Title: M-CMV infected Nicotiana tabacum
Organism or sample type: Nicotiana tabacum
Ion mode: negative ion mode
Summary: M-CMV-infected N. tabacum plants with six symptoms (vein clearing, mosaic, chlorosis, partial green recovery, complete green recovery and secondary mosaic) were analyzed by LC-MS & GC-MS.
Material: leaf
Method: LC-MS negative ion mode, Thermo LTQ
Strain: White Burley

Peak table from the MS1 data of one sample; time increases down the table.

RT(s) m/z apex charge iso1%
37 155.0 2.6e3 - -
37 783.9 2.6e3 - -
37 451.1 2.6e3 - -
37 256.1 2.6e3 - -
37 429.0 2.5e3 - -
37 170.1 2.4e3 - -
37 477.9 2.4e3 - -
37 396.0 2.3e3 - -
37 458.1 2.0e3 - -
37 583.9 1.8e3 - -
37 200.1 1.8e3 - -
37 424.9 1.8e3 - -
37 427.2 1.7e3 - -
38 120.0 4.5e3 - -
38 292.1 4.4e3 - -
38 754.9 3.5e3 - -
38 252.0 3.4e3 - -
38 310.1 3.3e3 - -
38 474.8 3.2e3 - -
38 309.1 3.2e3 - -
38 294.1 3.1e3 - -
38 518.0 3.1e3 - -
38 348.1 2.9e3 - -
38 731.0 2.9e3 - -
38 199.0 2.8e3 - -
38 504.0 2.7e3 - -
38 395.0 2.7e3 - -
38 483.0 2.6e3 - -
38 507.9 2.6e3 - -
38 359.0 2.6e3 - -
38 615.8 2.5e3 - -
38 756.9 2.5e3 - -
38 399.0 2.4e3 - -
38 498.0 2.4e3 - -
38 493.9 2.4e3 - -
38 549.9 2.4e3 - -
38 386.0 2.4e3 - -
38 258.1 2.4e3 - -
38 619.9 2.4e3 - -
38 589.1 2.4e3 - -
38 704.8 2.4e3 - -
38 599.9 2.3e3 - -
38 458.9 2.3e3 - -
38 368.9 2.3e3 - -
38 528.9 2.3e3 - -
38 421.9 2.2e3 - -
38 544.9 2.1e3 - -
38 705.8 2.1e3 - -
38 687.8 2.1e3 - -
38 663.0 2.1e3 - -
38 417.0 2.1e3 - -
38 455.9 2.0e3 - -
38 234.1 2.0e3 - -
38 657.0 2.0e3 - -
38 495.9 1.9e3 - -
38 311.9 1.9e3 - -
38 564.0 1.8e3 - -
38 489.9 1.8e3 - -
38 592.0 1.7e3 - -
38 729.2 1.7e3 - -
38 679.1 1.7e3 - -
38 492.9 1.7e3 - -
38 709.9 1.6e3 - -
38 782.0 1.6e3 - -
38 715.7 1.5e3 - -
38 748.9 1.4e3 - -
38 414.0 3.0e3 - -
38 295.0 2.7e3 - -
38 723.8 2.6e3 - -
38 718.8 2.6e3 - -
38 436.3 2.4e3 - -
38 741.8 2.2e3 - -
38 752.9 2.2e3 - -
38 813.9 2.2e3 - -
38 613.9 2.1e3 - -
38 739.9 2.0e3 - -
38 645.7 2.0e3 - -
38 725.8 1.9e3 - -
38 702.8 1.8e3 - -
38 611.9 1.8e3 - -
38 573.9 1.8e3 - -
38 586.8 1.8e3 - -
38 625.9 1.7e3 - -
38 585.0 1.7e3 - -
38 611.0 1.6e3 - -
38 690.7 1.5e3 - -
39 400.2 4.2e3 - -
39 467.9 4.0e3 - -
39 539.9 3.7e3 - -
39 501.7 3.7e3 - -
39 340.0 3.2e3 - -
39 666.6 2.7e3 - -
39 383.0 2.7e3 - -
39 772.8 2.7e3 - -
39 521.9 2.6e3 - -
39 869.0 2.5e3 - -
39 571.0 2.5e3 - -
39 719.8 2.5e3 - -
39 637.1 2.4e3 - -
39 720.9 2.4e3 - -
39 716.9 2.4e3 - -
39 622.9 2.3e3 - -
39 753.9 2.3e3 - -
39 808.8 2.3e3 - -
39 621.9 2.2e3 - -
39 642.9 2.1e3 - -
39 766.9 2.1e3 - -
39 743.8 2.1e3 - -
39 795.1 2.1e3 - -
39 744.8 2.0e3 - -
39 983.6 1.8e3 - -
39 919.9 1.7e3 - -
39 672.9 1.4e3 - -
39 768.7 4.0e3 - -
39 649.9 3.7e3 1 51
39 446.9 3.7e3 - -
39 548.9 3.6e3 - -
39 446.1 3.4e3 - -
39 420.9 3.2e3 - -
39 384.0 3.0e3 - -
39 130.1 3.0e3 - -
39 669.8 2.9e3 - -
39 517.1 2.9e3 - -
39 706.1 2.7e3 - -
39 535.0 2.7e3 - -
39 547.9 2.7e3 - -
39 853.7 2.5e3 - -
39 952.0 2.3e3 - -
39 648.8 2.1e3 - -
39 760.9 2.1e3 - -
39 698.7 2.0e3 - -
39 674.1 1.9e3 - -
39 757.8 1.9e3 - -
39 737.0 1.9e3 - -
39 820.8 1.8e3 - -
39 798.9 1.8e3 - -
39 686.8 1.7e3 - -
39 840.9 1.6e3 - -
39 489.1 1.5e3 - -
40 447.8 3.9e3 - -
40 529.9 3.3e3 - -
40 416.1 3.0e3 - -
40 585.9 3.0e3 - -
40 152.1 2.9e3 - -
40 834.8 2.9e3 1 68
40 916.7 2.9e3 1 88
40 531.0 2.7e3 - -
40 815.7 2.6e3 - -
40 713.0 2.5e3 - -
40 935.7 2.5e3 - -
40 851.9 2.3e3 - -
40 800.8 2.3e3 - -
40 505.0 2.3e3 - -
40 618.0 2.3e3 1 64
40 407.0 2.3e3 - -
40 688.9 2.3e3 - -
40 973.9 2.2e3 - -
40 731.7 2.2e3 - -
40 881.0 2.1e3 - -
40 992.2 2.0e3 - -
40 926.0 2.0e3 - -
40 850.8 1.9e3 - -
40 872.3 1.9e3 - -
40 915.8 1.9e3 - -
40 634.0 1.8e3 - -
40 865.0 1.7e3 - -
40 633.0 1.7e3 - -
40 845.2 1.6e3 - -
40 999.0 1.6e3 - -
40 432.1 1.5e3 - -
40 973.1 1.4e3 - -
40 444.1 1.3e3 - -
40 697.0 4.6e3 1 56
40 302.2 4.5e3 - -
40 594.0 4.2e3 - -
40 551.0 4.1e3 - -
40 469.8 3.9e3 - -
40 288.1 3.9e3 - -
40 408.0 3.5e3 - -
40 470.9 3.0e3 - -
40 940.0 2.9e3 - -
40 836.8 2.9e3 - -
40 406.0 2.8e3 - -
40 409.0 2.8e3 - -
40 681.1 2.7e3 - -
40 546.0 2.3e3 - -
40 645.2 2.2e3 - -
40 626.9 2.0e3 - -
40 532.0 1.9e3 - -
40 955.3 1.7e3 - -
40 523.9 1.7e3 - -
40 996.4 1.6e3 - -
40 834.3 1.3e3 - -
40 600.3 1.3e3 - -
41 392.1 4.6e3 - -
41 659.2 3.9e3 - -
41 509.0 3.8e3 - -
41 356.1 3.8e3 - -
41 539.1 3.8e3 - -
41 695.8 3.7e3 - -
41 595.0 3.7e3 - -
41 738.1 3.6e3 - -
41 588.0 3.5e3 - -
41 380.2 3.4e3 - -
41 858.7 3.3e3 - -
41 524.9 3.2e3 - -
41 403.1 3.2e3 - -
41 322.1 3.2e3 - -
41 552.1 3.1e3 - -
41 85.0 3.1e3 - -
41 581.1 3.0e3 - -
41 377.1 3.0e3 - -
41 701.2 2.9e3 - -
41 732.8 2.8e3 1 74
41 526.1 2.8e3 - -
41 542.9 2.7e3 - -
41 671.3 2.7e3 - -
41 304.1 2.7e3 - -
41 511.0 2.6e3 - -
41 903.2 2.5e3 - -
41 314.4 2.5e3 - -
41 699.2 2.4e3 - -
41 281.1 2.3e3 - -
41 652.9 2.2e3 - -
41 712.0 2.2e3 - -
41 727.9 2.1e3 1 75
41 289.1 2.0e3 - -
41 726.9 2.0e3 - -
41 639.1 2.0e3 - -
41 988.6 1.8e3 - -
41 583.3 1.7e3 - -
41 891.0 1.3e3 - -
41 148.2 4.5e3 - -
41 550.1 4.5e3 - -
41 528.1 3.8e3 - -
41 336.1 3.8e3 - -
41 579.1 3.6e3 1 57
41 398.1 3.5e3 - -
41 272.2 3.5e3 - -
41 537.0 3.1e3 - -
41 397.0 3.0e3 - -
41 433.0 2.9e3 - -
41 685.9 2.8e3 - -
41 534.0 2.7e3 - -
41 545.0 2.6e3 - -
41 672.0 2.5e3 - -
41 577.9 2.5e3 - -
41 486.1 2.4e3 - -
41 395.0 2.4e3 - -
41 495.1 2.4e3 - -
41 702.0 2.3e3 - -
41 661.1 2.0e3 - -
41 801.9 1.9e3 - -
41 770.9 1.8e3 - -
41 440.2 1.6e3 - -
41 856.2 1.6e3 - -
41 914.1 1.5e3 - -
41 703.9 1.0e3 - -
41 434.1 4.5e3 - -
41 90.3 3.9e3 - -
41 527.2 3.4e3 - -
41 565.4 3.3e3 - -
41 736.2 3.2e3 - -
41 349.0 3.1e3 - -
41 590.0 2.9e3 - -
41 116.2 2.8e3 - -
41 572.0 2.7e3 - -
41 436.1 2.6e3 - -
41 394.1 2.5e3 - -
41 591.0 2.4e3 - -
41 533.0 2.4e3 - -
41 603.3 2.3e3 - -
41 631.1 2.3e3 - -
41 722.1 2.1e3 1 69
41 774.9 2.0e3 - -
41 780.1 1.8e3 - -
41 638.1 1.8e3 - -
41 759.9 1.6e3 - -
41 635.3 1.6e3 - -
41 758.2 1.5e3 - -
41 609.2 1.3e3 - -
42 435.1 4.5e3 - -
42 491.0 3.4e3 - -
42 476.1 3.1e3 - -
42 560.0 3.0e3 - -
42 387.0 3.0e3 - -
42 388.1 2.6e3 - -
42 628.9 2.4e3 - -
42 478.8 2.2e3 - -
42 150.1 2.2e3 - -
42 536.0 2.2e3 - -
42 426.1 2.2e3 - -
42 507.2 2.1e3 - -
42 756.1 2.0e3 - -
42 463.0 2.0e3 - -
42 389.0 1.9e3 - -
42 477.3 1.9e3 - -
42 563.0 1.9e3 - -
42 630.1 1.9e3 - -
42 719.0 1.8e3 - -
42 235.0 1.8e3 - -
42 130.2 1.8e3 - -
42 420.1 1.7e3 - -
42 139.1 1.5e3 - -
42 611.8 1.5e3 - -
42 665.0 1.4e3 - -
42 577.1 1.4e3 - -
42 669.1 1.2e3 - -
42 273.1 2.8e3 - -
42 521.0 1.9e3 - -
42 464.0 1.7e3 - -
42 584.0 1.6e3 - -
42 485.0 1.4e3 - -
42 504.6 1.3e3 - -
43 321.1 3.0e3 - -
43 266.0 1.8e3 - -
43 214.2 1.7e3 - -
43 481.0 1.7e3 - -
43 504.2 1.5e3 - -
43 205.1 1.5e3 - -
43 182.1 1.5e3 - -
43 565.9 1.4e3 - -
43 522.4 1.3e3 - -
43 771.1 1.0e3 - -
43 518.0 9.3e2 - -
43 196.1 8.9e2 - -
43 254.1 4.1e3 - -
43 127.1 2.7e3 - -
43 338.2 2.6e3 - -
43 360.9 2.3e3 - -
43 111.1 2.0e3 - -
43 340.2 2.0e3 - -
43 339.1 1.9e3 - -
43 496.1 1.7e3 - -
43 455.9 1.7e3 - -
43 386.0 1.6e3 - -
43 276.1 1.3e3 - -
43 565.0 1.2e3 - -
43 452.1 1.2e3 - -
43 683.0 7.0e2 - -
44 153.1 2.8e3 - -
44 300.2 2.3e3 - -
44 310.3 1.9e3 - -
44 418.1 1.4e3 - -
44 570.0 1.4e3 - -
44 708.0 1.4e3 1 63
44 445.0 1.4e3 - -
44 431.0 1.2e3 - -
44 549.0 1.1e3 - -
44 471.9 1.1e3 - -
44 654.1 9.4e2 - -
44 237.9 8.3e2 - -
44 604.1 7.3e2 - -
44 299.0 4.5e3 - -
44 290.2 3.2e3 - -
44 345.0 2.7e3 - -
44 422.9 2.4e3 - -
44 257.0 2.1e3 - -
44 536.5 1.7e3 - -
44 399.0 1.7e3 - -
44 493.9 1.7e3 - -
44 465.0 1.7e3 - -
44 314.2 1.7e3 - -
44 624.2 1.4e3 - -
44 474.4 1.3e3 - -
44 548.1 1.2e3 - -
44 598.1 1.2e3 - -
44 587.3 1.1e3 - -
44 455.1 1.1e3 - -
44 555.0 1.1e3 - -
44 662.4 1.0e3 - -
44 724.2 9.4e2 - -
45 260.0 4.2e3 - -
45 172.1 1.9e3 - -
45 346.0 1.8e3 - -
45 407.0 1.5e3 - -
45 599.1 1.4e3 - -
45 607.2 9.7e2 - -
45 627.3 5.5e2 - -
45 414.5 2.5e3 - -
45 461.1 2.4e3 - -
45 462.1 1.5e3 - -
45 561.2 1.5e3 - -
45 539.1 9.5e2 - -
45 688.1 5.0e2 - -
46 437.2 4.1e3 1 36
46 241.0 2.4e3 - -
46 240.1 2.1e3 - -
46 473.3 1.8e3 - -
46 478.2 1.8e3 - -
46 296.1 1.6e3 - -
46 492.1 1.0e3 - -
46 572.8 8.7e2 - -
46 294.1 8.2e2 - -
46 402.4 8.1e2 - -
46 763.0 6.0e2 - -
46 159.1 4.5e3 - -
46 202.0 2.0e3 - -
46 439.2 1.3e3 - -
46 505.2 1.1e3 - -
